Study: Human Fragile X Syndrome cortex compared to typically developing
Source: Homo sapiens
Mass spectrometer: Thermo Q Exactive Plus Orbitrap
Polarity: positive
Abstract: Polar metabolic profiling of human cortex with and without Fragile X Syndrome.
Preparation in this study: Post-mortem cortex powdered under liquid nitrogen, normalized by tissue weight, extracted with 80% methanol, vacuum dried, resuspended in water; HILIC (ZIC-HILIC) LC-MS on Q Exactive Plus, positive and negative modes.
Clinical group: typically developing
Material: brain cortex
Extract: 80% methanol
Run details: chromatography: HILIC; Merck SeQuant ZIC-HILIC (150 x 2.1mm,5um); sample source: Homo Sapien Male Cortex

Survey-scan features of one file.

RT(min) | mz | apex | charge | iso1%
6.18 | 205.082 | 1.2e5 | - | -
6.18 | 223.101 | 9.8e4 | - | -
6.18 | 315.166 | 9.3e4 | - | -
6.18 | 205.138 | 7.6e4 | - | -
6.18 | 583.356 | 7.2e4 | - | -
6.18 | 241.180 | 6.5e4 | - | -
6.18 | 213.160 | 6.0e4 | - | -
6.20 | 114.092 | 5.7e5 | - | -
6.20 | 284.160 | 4.8e5 | - | -
6.20 | 148.060 | 4.3e5 | - | -
6.20 | 115.123 | 4.3e5 | - | -
6.20 | 314.171 | 4.1e5 | - | -
6.20 | 70.066 | 3.1e5 | - | -
6.20 | 106.050 | 2.9e5 | - | -
6.20 | 185.165 | 2.9e5 | - | -
6.20 | 416.373 | 2.6e5 | 1 | 31
6.20 | 150.078 | 2.6e5 | - | -
6.20 | 260.053 | 1.7e5 | - | -
6.20 | 407.228 | 1.4e5 | - | -
6.20 | 288.155 | 1.1e5 | - | -
6.20 | 227.064 | 8.6e4 | - | -
6.20 | 326.162 | 7.4e4 | - | -
6.23 | 244.093 | 8.7e5 | 1 | 11
6.23 | 288.228 | 5.4e5 | 1 | 20
6.23 | 216.030 | 4.0e5 | - | -
6.23 | 126.055 | 3.4e5 | - | -
6.23 | 266.075 | 3.0e5 | - | -
6.23 | 257.113 | 2.6e5 | - | -
6.23 | 173.042 | 2.1e5 | - | -
6.23 | 150.027 | 1.3e5 | - | -
6.23 | 359.240 | 8.5e4 | - | -
6.23 | 277.199 | 7.0e4 | - | -
6.23 | 280.090 | 6.8e4 | - | -
6.23 | 133.101 | 6.5e4 | - | -
6.25 | 204.134 | 7.4e5 | - | -
6.25 | 144.066 | 5.6e5 | - | -
6.25 | 428.287 | 2.8e5 | - | -
6.25 | 320.195 | 1.2e5 | - | -
6.25 | 122.097 | 8.0e4 | - | -
6.25 | 97.992 | 6.9e4 | - | -
6.25 | 220.118 | 5.8e4 | - | -
6.27 | 275.124 | 4.5e5 | - | -
6.27 | 168.066 | 3.8e5 | - | -
6.27 | 221.128 | 2.5e5 | - | -
6.27 | 284.134 | 2.3e5 | - | -
6.27 | 487.178 | 1.5e5 | - | -
6.27 | 125.108 | 1.0e5 | - | -
6.27 | 170.082 | 9.5e4 | - | -
6.27 | 230.113 | 8.3e4 | - | -
6.27 | 183.149 | 6.1e4 | - | -
6.30 | 130.061 | 4.9e5 | - | -
6.30 | 96.081 | 3.5e5 | - | -
6.30 | 170.970 | 2.0e5 | - | -
6.30 | 224.113 | 1.5e5 | - | -
6.30 | 113.054 | 1.3e5 | - | -
6.30 | 308.091 | 9.3e4 | - | -
6.30 | 406.193 | 8.0e4 | - | -
6.32 | 239.139 | 3.7e5 | - | -
6.32 | 883.393 | 2.0e5 | - | -
6.32 | 114.111 | 1.8e5 | - | -
6.32 | 638.300 | 1.1e5 | - | -
6.32 | 132.089 | 7.3e4 | - | -
6.35 | 194.118 | 4.7e5 | - | -
6.35 | 148.097 | 4.6e5 | - | -
6.35 | 120.066 | 2.1e5 | - | -
6.35 | 384.187 | 1.6e5 | - | -
6.35 | 639.382 | 1.4e5 | - | -
6.35 | 442.277 | 9.4e4 | - | -
6.35 | 155.082 | 9.0e4 | - | -
6.35 | 144.138 | 9.0e4 | - | -
6.35 | 147.030 | 6.5e4 | - | -
6.37 | 214.091 | 6.4e5 | - | -
6.37 | 119.086 | 5.8e5 | - | -
6.37 | 160.060 | 4.3e5 | - | -
6.37 | 122.081 | 2.2e5 | - | -
6.37 | 296.124 | 1.7e5 | - | -
6.37 | 209.055 | 1.6e5 | - | -
6.37 | 74.024 | 1.0e5 | - | -
6.37 | 357.177 | 8.4e4 | - | -
6.37 | 217.155 | 8.3e4 | - | -
6.37 | 107.071 | 8.1e4 | - | -
6.37 | 228.111 | 7.1e4 | - | -
6.37 | 389.203 | 7.1e4 | - | -
6.37 | 142.123 | 6.1e4 | - | -
6.39 | 157.061 | 6.1e5 | - | -
6.39 | 144.982 | 4.9e5 | - | -
6.39 | 882.892 | 1.8e5 | 1 | 74
6.39 | 188.105 | 1.7e5 | - | -
6.39 | 388.255 | 1.5e5 | - | -
6.39 | 187.101 | 1.4e5 | - | -
6.39 | 209.090 | 1.3e5 | - | -
6.39 | 444.281 | 1.2e5 | - | -
6.39 | 315.174 | 6.8e4 | - | -
6.39 | 83.050 | 6.6e4 | - | -
6.42 | 414.271 | 2.3e5 | - | -
6.42 | 245.077 | 1.9e5 | - | -
6.42 | 373.160 | 1.3e5 | - | -
6.42 | 111.056 | 1.3e5 | - | -
6.42 | 209.103 | 8.1e4 | - | -
6.42 | 127.087 | 7.2e4 | - | -
6.44 | 70.066 | 8.3e5 | - | -
6.44 | 118.082 | 4.3e5 | - | -
6.44 | 478.196 | 1.7e5 | - | -
6.44 | 238.074 | 1.5e5 | - | -
6.44 | 182.048 | 1.2e5 | - | -
6.44 | 345.129 | 1.2e5 | - | -
6.44 | 401.203 | 1.1e5 | - | -
6.44 | 143.154 | 7.5e4 | - | -
6.44 | 633.324 | 7.3e4 | - | -
6.44 | 850.729 | 6.6e4 | - | -
6.47 | 213.085 | 5.9e5 | - | -
6.47 | 295.129 | 3.9e5 | - | -
6.47 | 171.090 | 2.3e5 | - | -
6.47 | 318.166 | 2.2e5 | - | -
6.47 | 113.060 | 1.6e5 | - | -
6.47 | 217.082 | 1.2e5 | - | -
6.47 | 189.112 | 1.1e5 | - | -
6.47 | 213.094 | 9.3e4 | - | -
6.47 | 160.133 | 9.2e4 | - | -
6.49 | 218.121 | 3.7e5 | - | -
6.49 | 358.161 | 2.8e5 | - | -
6.49 | 244.129 | 2.1e5 | - | -
6.49 | 358.197 | 1.4e5 | - | -
6.49 | 356.217 | 1.2e5 | - | -
6.49 | 126.103 | 1.1e5 | - | -
6.51 | 118.081 | 5.4e5 | - | -
6.51 | 119.083 | 3.4e5 | - | -
6.51 | 118.092 | 2.2e5 | - | -
6.51 | 445.181 | 1.8e5 | - | -
6.51 | 254.653 | 1.4e5 | - | -
6.51 | 270.670 | 7.6e4 | - | -
6.51 | 229.058 | 7.6e4 | - | -
6.51 | 216.123 | 7.5e4 | - | -
6.51 | 89.060 | 7.5e4 | - | -
6.51 | 159.100 | 6.3e4 | - | -
6.54 | 109.076 | 3.2e5 | - | -
6.54 | 639.048 | 1.4e5 | - | -
6.54 | 118.073 | 1.3e5 | - | -
6.54 | 101.060 | 1.0e5 | - | -
6.54 | 361.172 | 8.7e4 | - | -
6.54 | 158.083 | 7.6e4 | - | -
6.56 | 84.081 | 7.4e5 | - | -
6.56 | 638.799 | 3.1e5 | - | -
6.56 | 285.084 | 2.6e5 | - | -
6.56 | 257.074 | 1.8e5 | - | -
6.56 | 332.192 | 1.7e5 | - | -
6.56 | 164.074 | 1.5e5 | - | -
6.56 | 398.203 | 1.4e5 | - | -
6.56 | 488.394 | 1.3e5 | - | -
6.56 | 304.186 | 1.2e5 | - | -
6.56 | 374.213 | 1.1e5 | - | -
6.56 | 146.081 | 9.1e4 | - | -
6.56 | 141.102 | 8.7e4 | - | -
6.56 | 290.171 | 7.2e4 | - | -
6.58 | 631.122 | 5.7e5 | 1 | 23
6.58 | 175.023 | 3.6e5 | - | -
6.58 | 243.095 | 3.4e5 | - | -
6.58 | 303.095 | 2.5e5 | - | -
6.58 | 851.393 | 1.9e5 | - | -
6.58 | 317.218 | 1.9e5 | - | -
6.58 | 222.108 | 1.7e5 | - | -
6.58 | 350.182 | 1.7e5 | - | -
6.58 | 290.184 | 1.6e5 | - | -
6.58 | 327.056 | 1.5e5 | - | -
6.58 | 479.089 | 1.5e5 | - | -
6.58 | 162.050 | 1.4e5 | - | -
6.58 | 282.178 | 1.3e5 | - | -
6.58 | 155.081 | 1.3e5 | - | -
6.58 | 192.074 | 9.9e4 | - | -
6.58 | 122.027 | 8.3e4 | - | -
6.61 | 248.132 | 4.2e5 | - | -
6.61 | 166.072 | 3.8e5 | - | -
6.61 | 270.168 | 3.2e5 | - | -
6.61 | 427.218 | 1.5e5 | - | -
6.61 | 852.059 | 1.2e5 | - | -
6.61 | 176.992 | 1.1e5 | - | -
6.61 | 127.087 | 8.9e4 | - | -
6.63 | 786.162 | 1.5e5 | - | -
6.63 | 455.224 | 1.2e5 | - | -
6.63 | 427.255 | 9.4e4 | - | -
6.66 | 638.548 | 2.6e5 | - | -
6.66 | 147.047 | 2.5e5 | - | -
6.66 | 219.080 | 1.8e5 | - | -
6.66 | 397.255 | 1.5e5 | - | -
6.66 | 331.161 | 1.2e5 | - | -
6.68 | 281.113 | 8.9e5 | - | -
6.68 | 245.149 | 1.1e5 | - | -
6.68 | 794.691 | 1.1e5 | - | -
6.68 | 247.074 | 1.0e5 | - | -
6.70 | 153.041 | 5.4e5 | - | -
6.70 | 155.010 | 4.7e5 | - | -
6.70 | 119.086 | 4.5e5 | - | -
6.70 | 90.092 | 4.0e5 | - | -
6.70 | 141.139 | 3.4e5 | - | -
6.70 | 851.061 | 1.6e5 | - | -
6.70 | 418.265 | 1.0e5 | - | -
6.70 | 340.197 | 9.6e4 | - | -
6.73 | 176.128 | 4.4e5 | - | -
6.75 | 116.082 | 4.2e5 | - | -
6.75 | 215.139 | 2.4e5 | - | -
6.75 | 300.203 | 2.4e5 | - | -
6.75 | 851.727 | 1.9e5 | - | -
6.75 | 116.053 | 1.8e5 | - | -
6.75 | 371.240 | 1.6e5 | - | -
6.75 | 589.171 | 1.5e5 | - | -
6.75 | 375.187 | 1.1e5 | - | -
6.75 | 239.149 | 1.1e5 | - | -
6.75 | 143.118 | 1.0e5 | - | -
6.75 | 488.307 | 1.0e5 | - | -
6.75 | 91.030 | 1.0e5 | - | -
6.78 | 116.078 | 6.4e5 | - | -
6.78 | 116.112 | 3.3e5 | - | -
6.78 | 327.158 | 2.3e5 | - | -
6.78 | 500.282 | 1.3e5 | - | -
6.78 | 362.191 | 1.3e5 | - | -
6.80 | 146.092 | 4.2e5 | - | -
6.80 | 116.031 | 3.8e5 | - | -
6.80 | 160.097 | 2.1e5 | - | -
6.80 | 71.063 | 1.6e5 | - | -
6.80 | 291.093 | 1.1e5 | - | -
6.80 | 205.086 | 8.5e4 | - | -
6.82 | 322.055 | 6.3e5 | - | -
6.82 | 126.092 | 2.3e5 | - | -
6.82 | 212.212 | 2.1e5 | - | -
6.82 | 428.261 | 1.8e5 | - | -
6.82 | 118.123 | 1.4e5 | - | -
6.82 | 135.030 | 8.3e4 | - | -
6.85 | 211.105 | 3.0e5 | - | -
6.85 | 539.329 | 1.8e5 | - | -
6.85 | 477.211 | 1.2e5 | - | -
6.85 | 342.185 | 1.1e5 | - | -
6.85 | 434.177 | 9.3e4 | - | -
6.85 | 234.650 | 8.8e4 | - | -
6.85 | 486.378 | 8.2e4 | - | -
6.87 | 172.133 | 4.3e5 | - | -
6.87 | 229.118 | 2.2e5 | - | -
6.87 | 79.042 | 1.2e5 | - | -
6.87 | 230.152 | 1.0e5 | - | -
6.89 | 119.086 | 5.4e5 | - | -
6.89 | 290.160 | 3.1e5 | - | -
6.89 | 98.060 | 2.2e5 | - | -
6.89 | 167.154 | 1.9e5 | - | -
6.89 | 429.209 | 1.4e5 | - | -
6.89 | 157.097 | 1.3e5 | - | -
6.89 | 299.100 | 1.1e5 | - | -
6.92 | 243.134 | 7.9e5 | 1 | 14
6.92 | 283.126 | 5.4e5 | - | -
6.92 | 293.135 | 5.4e5 | - | -
6.92 | 242.158 | 2.8e5 | - | -
6.92 | 319.113 | 2.7e5 | - | -
6.92 | 279.106 | 1.7e5 | - | -
6.92 | 454.276 | 1.7e5 | - | -
6.92 | 357.213 | 1.1e5 | - | -
6.92 | 432.227 | 1.0e5 | - | -
6.94 | 341.182 | 6.1e5 | - | -
6.94 | 103.055 | 3.1e5 | - | -
6.94 | 218.048 | 2.4e5 | - | -
6.97 | 119.086 | 5.3e5 | - | -
6.97 | 182.072 | 3.3e5 | - | -
6.97 | 182.088 | 2.9e5 | - | -
6.97 | 268.069 | 8.5e4 | - | -
6.99 | 116.059 | 5.2e5 | - | -
6.99 | 250.051 | 4.2e5 | - | -
6.99 | 219.134 | 2.0e5 | - | -
6.99 | 196.118 | 1.3e5 | - | -
6.99 | 269.211 | 1.1e5 | - | -
6.99 | 326.132 | 9.2e4 | - | -
6.99 | 361.171 | 9.0e4 | - | -
7.01 | 256.069 | 4.2e5 | - | -
7.01 | 252.095 | 3.1e5 | - | -
7.01 | 129.139 | 3.1e5 | - | -
7.01 | 300.155 | 2.3e5 | - | -
7.01 | 374.239 | 1.9e5 | - | -
7.01 | 115.050 | 1.8e5 | - | -
7.01 | 204.063 | 1.7e5 | - | -
7.01 | 304.198 | 1.7e5 | - | -
7.01 | 235.080 | 1.7e5 | - | -
7.01 | 235.129 | 1.7e5 | - | -
7.01 | 109.065 | 1.7e5 | - | -
7.01 | 309.117 | 1.5e5 | - | -
7.01 | 301.150 | 1.3e5 | - | -
7.01 | 246.040 | 1.1e5 | - | -
7.04 | 121.065 | 7.1e5 | - | -
7.04 | 134.081 | 4.7e5 | - | -
7.04 | 161.092 | 3.4e5 | - | -
7.04 | 226.045 | 2.9e5 | - | -
7.04 | 262.148 | 2.8e5 | - | -
7.04 | 273.108 | 2.8e5 | - | -
7.04 | 488.282 | 2.1e5 | - | -
7.04 | 242.054 | 1.5e5 | - | -
7.04 | 208.097 | 1.2e5 | - | -
7.04 | 345.224 | 1.2e5 | - | -
7.04 | 204.226 | 1.2e5 | - | -
7.04 | 186.197 | 1.0e5 | - | -
7.06 | 200.103 | 8.4e5 | - | -
7.06 | 201.087 | 7.9e5 | - | -
7.06 | 270.106 | 7.4e5 | - | -
7.06 | 137.060 | 3.6e5 | - | -
7.06 | 162.132 | 3.1e5 | - | -
7.06 | 182.073 | 3.0e5 | - | -
7.06 | 398.239 | 2.1e5 | - | -
7.06 | 274.139 | 2.0e5 | - | -
7.06 | 485.282 | 1.9e5 | - | -
7.06 | 215.043 | 1.4e5 | - | -
7.09 | 226.080 | 8.8e5 | - | -
7.09 | 253.129 | 3.9e5 | - | -
7.09 | 144.065 | 3.0e5 | - | -
7.09 | 371.113 | 2.5e5 | - | -
7.09 | 365.174 | 2.3e5 | - | -
7.09 | 286.080 | 2.1e5 | - | -
7.09 | 190.144 | 1.5e5 | - | -
7.09 | 124.059 | 1.2e5 | - | -
7.09 | 170.045 | 1.0e5 | - | -
7.11 | 201.123 | 4.0e5 | - | -
7.11 | 162.126 | 3.4e5 | - | -
7.11 | 416.373 | 2.9e5 | - | -
7.11 | 133.061 | 1.9e5 | - | -
7.11 | 274.076 | 1.7e5 | - | -
7.11 | 195.074 | 1.3e5 | - | -
7.11 | 239.149 | 1.2e5 | - | -
7.11 | 287.135 | 1.1e5 | - | -
7.11 | 306.117 | 1.1e5 | - | -
7.11 | 162.083 | 8.6e4 | - | -
7.13 | 102.092 | 8.6e5 | - | -
7.13 | 104.107 | 7.0e5 | - | -
7.13 | 224.059 | 4.5e5 | - | -
7.13 | 184.181 | 2.6e5 | - | -
7.13 | 94.066 | 2.3e5 | - | -
7.13 | 279.093 | 2.2e5 | - | -
7.13 | 366.132 | 1.7e5 | - | -
7.13 | 278.153 | 1.7e5 | - | -
7.13 | 182.190 | 1.7e5 | - | -
7.13 | 124.039 | 1.5e5 | - | -
7.13 | 200.184 | 1.4e5 | - | -
7.13 | 719.333 | 1.3e5 | - | -
7.13 | 213.118 | 8.6e4 | - | -
7.16 | 217.155 | 7.9e5 | - | -
7.16 | 153.041 | 6.4e5 | - | -
7.16 | 407.110 | 3.7e5 | - | -
7.16 | 307.065 | 2.9e5 | - | -
7.16 | 82.014 | 2.7e5 | - | -
7.16 | 199.624 | 2.4e5 | - | -
7.16 | 261.090 | 2.3e5 | - | -
7.16 | 719.996 | 1.7e5 | - | -
7.16 | 224.113 | 1.6e5 | - | -
7.16 | 333.192 | 1.6e5 | - | -
7.16 | 260.124 | 1.5e5 | - | -
7.16 | 96.045 | 1.3e5 | - | -
7.16 | 134.027 | 1.2e5 | - | -
7.16 | 260.053 | 1.2e5 | - | -
7.16 | 171.100 | 1.2e5 | - | -
7.16 | 126.055 | 1.2e5 | - | -
7.16 | 172.116 | 1.2e5 | - | -
7.16 | 269.211 | 1.1e5 | - | -
7.16 | 323.039 | 1.1e5 | - | -
7.16 | 373.322 | 9.3e4 | - | -
7.16 | 205.086 | 8.9e4 | - | -
7.18 | 138.055 | 6.7e5 | - | -
7.18 | 186.076 | 4.1e5 | - | -
7.18 | 103.039 | 3.6e5 | - | -
7.18 | 151.097 | 1.8e5 | - | -
7.18 | 358.172 | 1.4e5 | - | -
7.20 | 163.110 | 8.0e5 | - | -
7.20 | 119.086 | 5.5e5 | - | -
7.20 | 229.079 | 4.1e5 | - | -
7.20 | 795.027 | 3.0e5 | - | -
7.20 | 596.216 | 1.8e5 | - | -
7.20 | 102.128 | 1.6e5 | - | -
7.20 | 318.177 | 1.6e5 | - | -
7.20 | 158.165 | 9.5e4 | - | -
7.23 | 794.694 | 5.5e5 | - | -
7.23 | 123.041 | 4.6e5 | - | -
7.23 | 136.062 | 4.4e5 | - | -
7.23 | 162.101 | 3.9e5 | - | -
7.23 | 162.098 | 3.3e5 | - | -
7.23 | 144.102 | 3.1e5 | - | -
7.23 | 162.179 | 2.1e5 | - | -
7.23 | 719.664 | 1.7e5 | - | -
7.23 | 344.181 | 1.4e5 | - | -
7.23 | 168.066 | 1.3e5 | - | -
7.25 | 159.149 | 1.5e5 | - | -
7.25 | 208.101 | 1.4e5 | - | -
7.25 | 265.091 | 1.3e5 | - | -
7.28 | 148.043 | 5.0e5 | - | -
7.28 | 87.045 | 3.3e5 | - | -
7.28 | 794.029 | 2.4e5 | - | -
7.28 | 247.165 | 1.8e5 | - | -
7.28 | 313.162 | 9.2e4 | - | -
7.28 | 275.015 | 8.1e4 | - | -
7.30 | 175.108 | 8.8e5 | - | -
7.30 | 231.098 | 2.8e5 | - | -
7.30 | 162.089 | 2.3e5 | - | -
7.30 | 188.035 | 2.0e5 | - | -
7.30 | 125.071 | 1.7e5 | - | -
7.30 | 486.267 | 1.2e5 | - | -
7.30 | 112.076 | 9.8e4 | - | -
7.32 | 80.050 | 8.9e4 | - | -
7.32 | 317.145 | 8.5e4 | - | -
7.32 | 125.038 | 7.3e4 | - | -
7.35 | 666.132 | 6.7e5 | 1 | 26
